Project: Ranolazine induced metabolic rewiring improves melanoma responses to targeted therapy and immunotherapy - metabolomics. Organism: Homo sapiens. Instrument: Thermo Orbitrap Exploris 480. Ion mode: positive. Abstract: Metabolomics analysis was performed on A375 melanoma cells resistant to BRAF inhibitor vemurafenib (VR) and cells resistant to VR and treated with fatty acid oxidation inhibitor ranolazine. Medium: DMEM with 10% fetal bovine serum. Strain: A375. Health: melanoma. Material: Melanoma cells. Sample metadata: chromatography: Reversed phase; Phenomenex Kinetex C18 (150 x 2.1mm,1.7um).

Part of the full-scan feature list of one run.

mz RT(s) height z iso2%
171.101 243 6.7e4 - -
90.028 243 4.9e4 - -
90.507 243 9.9e5 - -
131.974 243 7.4e5 - -
194.115 243 3.2e5 - -
299.913 243 7.5e4 - -
129.979 243 7.1e4 - -
442.192 243 6.9e4 - -
320.884 243 6.9e4 - -
94.003 243 5.3e4 - -
112.112 243 5.0e4 - -
156.991 244 3.6e5 - -
105.520 244 3.4e5 - -
154.994 244 8.3e4 - -
102.013 244 5.9e4 - -
225.196 244 5.5e4 - -
249.101 244 5.4e4 - -
435.295 244 4.9e4 - -
403.250 244 7.3e4 - -
209.154 244 6.0e4 - -
255.196 244 5.8e4 - -
123.964 244 6.1e4 - -
197.154 245 5.5e4 - -
179.064 245 5.5e4 - -
103.956 245 5.0e4 - -
83.039 246 4.8e4 - -
77.001 246 5.6e4 - -
178.086 246 5.6e4 - -
115.522 246 5.5e4 - -
116.962 246 5.3e4 - -
68.993 247 9.5e5 - -
115.964 247 3.6e5 - -
135.081 247 5.8e4 - -
112.520 247 1.6e5 - -
154.486 247 7.6e4 - -
503.158 247 6.5e4 - -
131.118 247 7.7e5 - -
119.029 247 1.5e5 - -
111.023 247 1.4e5 - -
181.122 247 5.8e4 - -
114.558 247 5.0e4 - -
145.035 247 2.1e5 - -
74.531 247 7.9e4 - -
113.029 248 1.5e5 - -
93.004 248 1.3e5 - -
171.102 248 7.1e4 - -
83.517 248 6.9e4 - -
227.411 248 1.7e5 - -
403.250 248 6.0e4 - -
271.283 248 5.7e4 - -
213.112 248 4.8e4 - -
68.993 248 9.0e5 - -
96.515 248 7.7e4 - -
227.983 248 7.4e4 - -
213.149 248 5.8e4 - -
204.045 248 5.6e4 - -
97.515 248 1.1e6 - -
131.118 248 8.7e5 - -
117.028 248 8.2e4 - -
304.892 249 1.3e5 - -
181.996 249 9.3e4 - -
94.003 249 8.1e4 - -
189.980 249 7.8e4 - -
102.553 249 6.1e4 - -
96.011 249 6.0e4 - -
99.014 249 1.1e6 - -
199.988 250 5.3e5 - -
102.010 250 8.5e4 - -
267.196 250 5.2e4 - -
102.128 250 6.5e4 - -
138.480 250 5.1e4 - -
242.212 250 5.4e4 - -
92.014 250 5.3e4 - -
294.863 250 4.9e4 - -
196.994 250 4.9e4 - -
90.507 250 7.9e5 - -
190.993 250 1.4e5 - -
113.029 251 1.6e5 - -
181.996 251 7.7e4 - -
119.025 251 6.3e4 - -
172.991 251 5.2e4 - -
406.241 251 5.3e4 - -
166.107 251 5.1e4 - -
117.982 251 7.5e4 - -
197.117 252 5.3e4 - -
115.964 252 3.4e5 - -
159.965 252 9.2e4 - -
67.996 252 7.2e4 - -
96.515 252 4.9e4 - -
90.507 253 7.0e5 - -
227.410 253 1.8e5 - -
121.966 253 9.8e4 - -
217.998 253 6.3e4 - -
170.961 253 4.9e4 - -
435.295 254 5.3e4 - -
171.993 254 4.9e5 - -
90.507 254 6.4e5 - -
227.407 254 1.4e5 - -
171.102 254 7.8e4 - -
249.939 254 5.1e4 - -
157.974 254 4.9e4 - -
403.249 255 6.4e4 - -
225.196 255 5.3e4 - -
125.964 255 5.1e4 - -
119.029 255 1.1e5 - -
242.211 255 5.3e4 - -
113.029 255 1.2e5 - -
83.517 256 6.0e4 - -
159.962 256 5.4e4 - -
90.507 256 7.2e5 - -
97.534 256 5.7e4 - -
84.960 256 4.9e4 - -
119.029 257 1.3e5 - -
90.507 257 5.7e5 - -
83.086 257 5.6e4 - -
225.149 258 5.1e4 - -
172.153 258 5.7e4 - -
126.987 258 5.5e4 - -
90.507 258 5.6e5 - -
115.964 258 2.4e5 - -
98.015 258 1.4e5 - -
114.526 258 5.4e4 - -
119.029 259 1.1e5 - -
256.235 259 6.5e4 - -
117.982 259 6.2e4 - -
112.076 259 4.9e4 - -
91.009 260 4.8e4 - -
89.505 261 1.4e5 - -
83.517 261 5.8e4 - -
117.028 261 5.8e4 - -
97.534 261 5.3e4 - -
90.507 261 6.0e5 - -
171.102 261 8.6e4 - -
110.023 261 8.0e4 - -
112.520 262 6.6e4 - -
74.531 262 6.2e4 - -
227.407 262 1.2e5 - -
125.536 262 7.3e4 - -
179.064 263 5.3e4 - -
99.014 263 1.0e6 - -
92.504 263 5.1e4 - -
312.253 263 5.1e4 - -
119.029 264 1.1e5 - -
133.927 264 5.3e4 - -
74.531 264 5.3e4 - -
294.863 264 4.9e4 - -
403.250 264 7.0e4 - -
171.101 265 7.4e4 - -
96.515 265 6.2e4 - -
107.517 265 5.9e4 - -
113.029 265 1.0e5 - -
235.206 265 5.0e4 - -
112.520 266 7.7e4 - -
161.092 266 5.8e4 - -
305.899 266 5.7e4 - -
123.044 266 5.4e4 - -
109.524 266 5.0e4 - -
184.961 266 4.9e4 - -
242.211 266 5.1e4 - -
152.107 266 4.9e4 - -
99.014 267 7.8e5 - -
99.512 267 1.1e6 - -
113.029 267 1.1e5 - -
90.028 267 5.1e4 - -
99.014 268 8.0e5 - -
171.102 268 8.7e4 - -
170.081 268 5.2e4 - -
74.531 268 6.4e4 - -
105.016 269 5.1e4 - -
503.158 269 5.3e4 - -
83.039 270 5.9e4 - -
114.526 270 5.4e4 - -
215.164 270 5.3e4 - -
96.045 270 5.2e4 - -
89.510 270 5.7e4 - -
98.015 271 1.1e5 - -
151.112 271 5.2e4 - -
227.410 272 1.3e5 - -
83.517 272 5.1e4 - -
90.507 272 5.0e5 - -
125.536 272 5.0e4 - -
97.534 272 4.9e4 - -
99.512 273 1.1e6 - -
97.040 273 5.0e4 - -
298.246 273 5.0e4 - -
99.512 274 1.0e6 - -
171.102 274 7.6e4 - -
74.032 274 5.2e4 - -
99.512 274 1.0e6 - -
99.014 275 8.8e5 - -
171.101 275 8.1e4 - -
101.020 275 6.3e4 - -
113.029 275 7.7e4 - -
173.081 275 6.9e4 - -
90.507 277 4.8e5 - -
113.029 278 1.1e5 - -
171.102 278 7.1e4 - -
98.016 278 7.2e4 - -
208.131 278 5.0e4 - -
536.165 278 4.9e4 - -
